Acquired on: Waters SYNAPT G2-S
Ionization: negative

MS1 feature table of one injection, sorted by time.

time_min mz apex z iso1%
4.83 352.021 3.8e2 - -
4.83 253.016 3.6e2 - -
4.83 461.108 2.9e2 - -
4.83 403.193 2.5e2 - -
4.83 458.154 2.5e2 - -
4.83 315.180 2.5e2 - -
4.84 395.169 1.1e3 - -
4.84 365.018 1.0e3 - -
4.84 119.034 8.6e2 - -
4.84 509.161 6.9e2 - -
4.84 179.055 6.8e2 - -
4.84 508.222 5.9e2 1 45
4.84 391.197 5.4e2 - -
4.84 113.023 5.3e2 - -
4.84 473.110 4.8e2 - -
4.84 511.056 4.0e2 - -
4.84 431.143 3.6e2 - -
4.84 101.024 3.3e2 - -
4.84 201.112 3.3e2 - -
4.84 503.143 3.2e2 - -
4.84 161.045 2.9e2 - -
4.86 425.181 2.8e3 1 28
4.86 433.207 2.4e3 1 30
4.86 457.142 2.0e3 1 21
4.86 409.162 1.0e3 - -
4.86 439.160 1.0e3 - -
4.86 242.138 8.4e2 - -
4.86 525.128 6.0e2 - -
4.86 359.169 5.4e2 - -
4.86 411.164 5.3e2 - -
4.86 285.168 4.3e2 - -
4.86 577.120 3.8e2 - -
4.86 479.201 3.2e2 - -
4.86 215.128 2.5e2 - -
4.86 419.191 2.0e2 - -
4.88 210.077 1.1e3 - -
4.88 359.173 5.7e2 - -
4.88 427.195 4.3e2 - -
4.88 377.182 3.6e2 - -
4.88 389.182 3.1e2 - -
4.88 363.164 2.5e2 - -
4.88 399.128 2.4e2 - -
4.88 297.169 2.3e2 - -
4.88 169.086 2.2e2 - -
4.88 345.141 2.1e2 - -
4.90 331.116 1.1e3 - -
4.90 405.212 1.1e3 1 11
4.90 219.138 7.6e2 - -
4.90 247.061 5.0e2 - -
4.91 273.170 3.1e3 - -
4.91 240.123 2.4e3 1 20
4.91 371.133 6.3e2 - -
4.91 204.066 5.7e2 - -
4.91 389.122 4.6e2 - -
4.91 444.187 3.6e2 - -
4.91 341.158 3.5e2 - -
4.91 355.139 3.4e2 - -
4.91 403.161 2.6e2 - -
4.91 447.223 2.5e2 - -
4.91 472.163 2.2e2 - -
4.93 243.123 1.9e3 - -
4.93 361.149 1.8e3 - -
4.93 265.106 7.2e2 - -
4.93 288.127 5.1e2 - -
4.93 289.165 4.6e2 - -
4.93 511.050 3.6e2 - -
4.93 369.156 2.8e2 - -
4.93 204.114 2.6e2 - -
4.93 357.102 2.0e2 - -
4.95 199.097 3.2e3 1 14
4.95 223.061 1.7e3 - -
4.95 429.212 1.6e3 1 22
4.95 283.050 1.3e3 - -
4.95 203.068 8.0e2 - -
4.95 245.042 7.7e2 - -
4.95 237.052 6.8e2 - -
4.95 417.211 6.3e2 1 35
4.95 253.017 6.2e2 - -
4.95 459.093 4.7e2 - -
4.95 123.045 4.3e2 - -
4.95 137.097 4.0e2 - -
4.95 179.071 3.5e2 - -
4.95 289.064 3.0e2 - -
4.95 545.205 2.6e2 - -
4.95 465.144 2.1e2 - -
4.95 280.972 2.0e2 - -
4.98 385.186 2.5e3 1 26
4.98 268.155 2.1e3 1 19
4.98 391.103 1.1e3 - -
4.98 237.112 3.8e2 - -
4.98 135.081 3.5e2 - -
4.98 336.146 3.1e2 - -
4.98 435.224 2.7e2 - -
4.98 443.191 2.4e2 - -
4.98 218.081 2.0e2 - -
4.99 327.084 1.3e3 - -
4.99 389.056 5.5e2 - -
4.99 246.077 3.3e2 - -
4.99 197.118 2.7e2 - -
4.99 402.993 2.3e2 - -
4.99 578.125 2.1e2 - -
4.99 453.175 2.1e2 - -
4.99 453.075 2.1e2 - -
4.99 295.130 2.0e2 - -
5.01 215.107 2.0e3 - -
5.01 269.139 7.5e2 - -
5.01 515.086 7.5e2 - -
5.01 245.118 5.4e2 - -
5.01 479.111 3.5e2 - -
5.01 305.062 3.5e2 - -
5.01 315.181 2.8e2 - -
5.03 409.147 1.0e3 - -
5.03 227.108 6.8e2 - -
5.03 286.165 5.9e2 - -
5.03 285.134 4.3e2 - -
5.03 393.158 4.2e2 - -
5.04 284.150 2.1e3 1 20
5.04 483.104 8.1e2 1 24
5.04 197.082 7.8e2 - -
5.04 324.141 7.4e2 - -
5.04 347.186 6.1e2 - -
5.04 431.229 6.0e2 - -
5.04 509.040 5.5e2 - -
5.04 505.086 3.9e2 - -
5.04 391.195 3.6e2 - -
5.04 369.120 2.8e2 - -
5.04 479.103 2.7e2 - -
5.06 323.135 1.2e3 - -
5.06 457.078 9.8e2 - -
5.06 273.170 8.7e2 - -
5.06 387.112 4.5e2 - -
5.06 345.118 3.5e2 - -
5.06 425.148 2.8e2 - -
5.06 407.191 2.4e2 - -
5.06 229.144 2.3e2 - -
5.08 288.182 8.1e2 - -
5.08 347.208 6.0e2 - -
5.08 373.097 5.5e2 - -
5.08 225.113 3.8e2 - -
5.08 427.197 3.6e2 - -
5.08 219.063 3.6e2 - -
5.08 206.081 3.5e2 - -
5.08 401.182 2.1e2 - -
5.10 381.012 6.4e2 - -
5.10 381.154 5.6e2 - -
5.10 427.194 3.6e2 - -
5.10 553.193 3.0e2 - -
5.10 421.162 2.7e2 - -
5.10 516.089 2.4e2 - -
5.10 301.001 2.2e2 - -
5.10 198.113 2.0e2 - -
5.11 334.128 6.2e2 - -
5.11 353.033 5.8e2 - -
5.11 461.073 5.2e2 1 23
5.11 236.092 5.2e2 - -
5.11 234.973 4.8e2 - -
5.11 201.113 4.0e2 - -
5.11 345.155 3.8e2 - -
5.11 787.268 3.4e2 - -
5.11 350.997 2.0e2 - -
5.13 265.144 2.3e3 - -
5.13 379.142 1.9e3 - -
5.13 521.130 4.6e2 - -
5.13 289.166 4.5e2 - -
5.13 333.132 3.4e2 - -
5.13 519.145 2.6e2 - -
5.13 510.040 2.1e2 - -
5.13 162.022 2.0e2 - -
5.16 199.097 1.6e3 1 9
5.16 448.219 1.1e3 - -
5.16 193.034 9.8e2 - -
5.16 361.186 8.3e2 - -
5.16 271.117 5.2e2 - -
5.16 357.155 4.9e2 - -
5.16 305.063 4.7e2 - -
5.16 513.131 3.8e2 - -
5.16 477.143 2.3e2 - -
5.18 452.195 3.5e3 1 26
5.18 451.158 1.5e3 1 33
5.18 513.125 2.8e2 - -
5.18 520.184 2.4e2 - -
5.18 271.166 2.1e2 - -
5.18 429.173 2.1e2 - -
5.19 391.197 1.6e3 1 15
5.19 240.124 4.3e2 - -
5.19 375.167 4.1e2 - -
5.19 443.190 3.5e2 - -
5.19 511.054 2.5e2 - -
5.19 411.202 2.4e2 - -
5.19 222.077 2.2e2 - -
5.21 483.177 3.2e3 1 30
5.21 157.087 1.4e3 - -
5.21 200.129 8.4e2 - -
5.21 320.152 5.9e2 - -
5.21 207.012 4.3e2 - -
5.21 440.168 3.6e2 - -
5.21 389.183 3.0e2 - -
5.21 395.173 2.4e2 - -
5.21 130.086 2.2e2 - -
5.23 403.105 3.1e2 - -
